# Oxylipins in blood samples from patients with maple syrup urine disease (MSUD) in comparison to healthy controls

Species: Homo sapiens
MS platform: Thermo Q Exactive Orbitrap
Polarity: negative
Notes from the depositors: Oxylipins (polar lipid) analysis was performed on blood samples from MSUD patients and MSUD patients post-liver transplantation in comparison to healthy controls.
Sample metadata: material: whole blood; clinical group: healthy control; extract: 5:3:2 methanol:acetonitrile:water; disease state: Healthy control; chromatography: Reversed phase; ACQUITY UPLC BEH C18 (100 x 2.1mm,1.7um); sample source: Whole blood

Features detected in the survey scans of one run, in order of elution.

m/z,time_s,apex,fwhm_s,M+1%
369.983,54,2.6e5,29,-
172.027,54,2.1e5,6,-
259.119,54,1.6e5,21,-
354.076,54,1.4e5,1,-
244.085,54,1.4e5,5,-
156.998,54,1.2e5,58,-
504.166,54,8.0e5,3,22
143.070,54,3.1e5,3,-
132.945,54,1.9e5,7,-
368.112,54,1.9e5,4,-
379.972,54,1.6e5,6,-
241.012,54,1.1e5,6,-
219.087,55,6.2e5,4,-
154.927,55,3.5e5,8,-
692.043,55,1.9e5,9,-
360.867,55,1.7e5,7,-
367.010,55,7.3e5,18,-
154.061,55,6.0e5,14,-
136.890,55,4.0e5,6,-
462.156,55,3.9e5,4,-
151.061,55,2.3e5,7,-
404.999,55,1.9e5,8,-
208.953,55,1.8e5,9,-
636.086,55,1.7e5,10,-
172.985,55,1.5e5,6,-
204.981,55,1.5e5,3,-
156.924,55,1.3e5,5,-
209.104,55,1.1e5,2,-
122.984,55,1.1e5,29,-
124.050,55,7.9e5,23,-
233.078,55,7.5e5,15,-
195.113,55,5.4e5,3,-
177.077,55,4.0e5,7,-
133.040,55,3.6e5,7,-
401.954,55,3.6e5,10,-
135.055,55,3.5e5,26,-
197.807,55,3.3e5,5,-
343.003,55,2.8e5,18,-
146.071,55,2.7e5,24,-
313.054,55,2.6e5,18,-
138.030,55,2.6e5,7,-
233.104,55,2.3e5,18,-
445.019,55,2.0e5,10,-
207.088,55,2.0e5,7,-
275.114,55,1.7e5,6,-
135.044,55,1.6e5,4,-
228.089,55,1.5e5,3,-
406.961,55,1.4e5,8,-
167.045,55,1.3e5,7,-
232.084,55,1.2e5,3,-
190.061,55,1.2e5,4,-
162.841,55,1.1e5,3,-
172.051,55,9.5e4,2,-
118.040,56,5.4e5,7,-
356.993,56,5.3e5,23,-
138.066,56,5.1e5,27,-
558.065,56,4.9e5,22,-
371.001,56,4.5e5,16,-
203.093,56,4.0e5,20,-
315.042,56,3.9e5,18,-
385.957,56,2.5e5,6,-
195.810,56,2.4e5,6,-
205.072,56,2.3e5,7,-
158.924,56,2.0e5,44,-
463.955,56,1.8e5,11,-
147.055,56,1.8e5,27,-
216.089,56,1.8e5,6,-
170.901,56,1.7e5,6,-
167.978,56,1.7e5,44,-
557.043,56,1.6e5,16,-
647.911,56,1.6e5,10,-
251.115,56,1.4e5,21,-
403.950,56,1.4e5,9,-
195.088,56,1.3e5,9,-
331.037,56,1.2e5,6,-
400.887,56,1.2e5,5,-
194.946,56,1.2e5,5,-
230.070,56,1.1e5,5,-
126.018,56,1.1e5,3,-
162.078,56,1.1e5,3,-
153.029,56,1.1e5,3,-
130.040,56,8.2e5,21,-
107.035,56,8.2e5,6,-
183.077,56,7.7e5,4,-
107.024,56,7.5e5,9,-
121.051,56,7.4e5,7,-
110.035,56,7.0e5,19,-
368.009,56,6.6e5,16,-
175.062,56,6.4e5,7,-
140.045,56,6.3e5,7,-
111.019,56,5.2e5,7,-
166.061,56,5.2e5,7,-
152.045,56,5.1e5,7,-
151.050,56,5.0e5,28,-
164.046,56,4.9e5,6,-
189.077,56,4.7e5,7,-
108.019,56,4.7e5,21,-
113.034,56,4.7e5,18,-
139.050,56,4.6e5,7,-
131.035,56,4.3e5,5,-
133.051,56,4.3e5,6,-
149.046,56,4.1e5,6,-
178.061,56,4.0e5,6,-
180.077,56,3.9e5,25,-
389.051,56,3.7e5,18,-
160.051,56,3.5e5,6,-
264.964,56,3.4e5,34,-
114.018,56,3.2e5,19,-
261.073,56,3.2e5,11,-
360.971,56,3.1e5,40,-
155.045,56,3.0e5,7,-
193.072,56,3.0e5,6,-
146.035,56,2.8e5,6,-
171.077,56,2.8e5,19,-
291.097,56,2.8e5,7,-
490.187,56,2.7e5,5,-
116.024,56,2.7e5,7,-
579.027,56,2.5e5,18,-
417.928,56,2.5e5,6,-
192.077,56,2.4e5,23,-
220.109,56,2.4e5,18,-
369.022,56,2.4e5,13,-
344.012,56,2.4e5,7,-
141.029,56,2.4e5,6,-
150.030,56,2.3e5,6,-
144.056,56,2.3e5,19,-
137.045,56,1.7e5,7,-
196.072,56,1.7e5,6,-
139.086,56,1.7e5,3,-
163.839,56,1.6e5,7,-
230.104,56,1.5e5,14,-
149.035,56,1.5e5,8,-
190.073,56,1.4e5,9,-
182.056,56,1.4e5,3,-
108.055,56,1.4e5,5,-
194.056,56,1.4e5,3,-
170.056,56,1.3e5,3,-
208.072,56,1.2e5,3,-
138.018,56,1.1e5,2,-
240.099,56,1.1e5,12,-
176.022,56,1.0e5,2,-
156.056,56,9.9e4,3,-
394.127,56,9.9e4,2,-
162.066,56,5.7e5,7,-
137.034,56,5.2e5,7,-
176.935,56,4.5e5,41,-
171.067,56,3.9e5,25,-
157.051,56,3.9e5,7,-
119.024,56,3.6e5,7,-
264.937,56,3.6e5,44,-
123.019,56,3.1e5,7,-
126.030,56,3.0e5,7,-
187.062,56,3.0e5,2,-
348.998,56,2.7e5,36,-
202.073,56,2.6e5,5,-
174.066,56,2.3e5,7,-
129.029,56,2.2e5,22,-
376.945,56,2.2e5,9,-
188.082,56,2.2e5,27,-
134.071,56,2.2e5,6,-
407.169,56,2.1e5,4,-
165.077,56,2.1e5,21,-
210.088,56,1.9e5,23,-
199.804,56,1.8e5,5,-
174.022,56,1.8e5,2,-
245.104,56,1.8e5,15,-
411.044,56,1.6e5,9,-
135.019,56,1.6e5,3,-
176.046,56,1.6e5,4,-
442.017,56,1.5e5,23,-
168.040,56,1.3e5,5,-
161.082,56,1.3e5,5,-
167.056,56,1.3e5,2,-
184.072,56,1.2e5,12,-
479.929,56,1.2e5,4,-
177.066,56,1.1e5,4,-
199.061,56,1.1e5,4,-
204.089,56,1.0e5,2,-
245.130,57,5.9e5,3,-
291.135,57,2.9e5,3,-
281.107,57,2.8e5,3,-
154.918,57,1.7e5,13,-
165.836,57,1.6e5,5,-
304.906,57,1.4e5,10,-
305.062,57,1.1e5,7,-
140.011,57,1.1e5,11,-
119.060,57,9.6e4,2,-
128.958,57,2.3e5,17,-
308.978,57,2.0e5,18,-
154.050,57,1.6e5,14,-
311.000,57,1.3e5,21,-
153.039,57,1.1e5,3,-
166.050,58,3.6e5,7,-
112.039,58,2.7e5,61,-
324.890,58,1.8e5,13,-
612.999,58,1.4e5,14,-
176.038,58,1.4e5,3,-
148.949,58,1.3e5,69,-
102.955,58,1.3e5,167,-
264.933,58,1.1e5,33,-
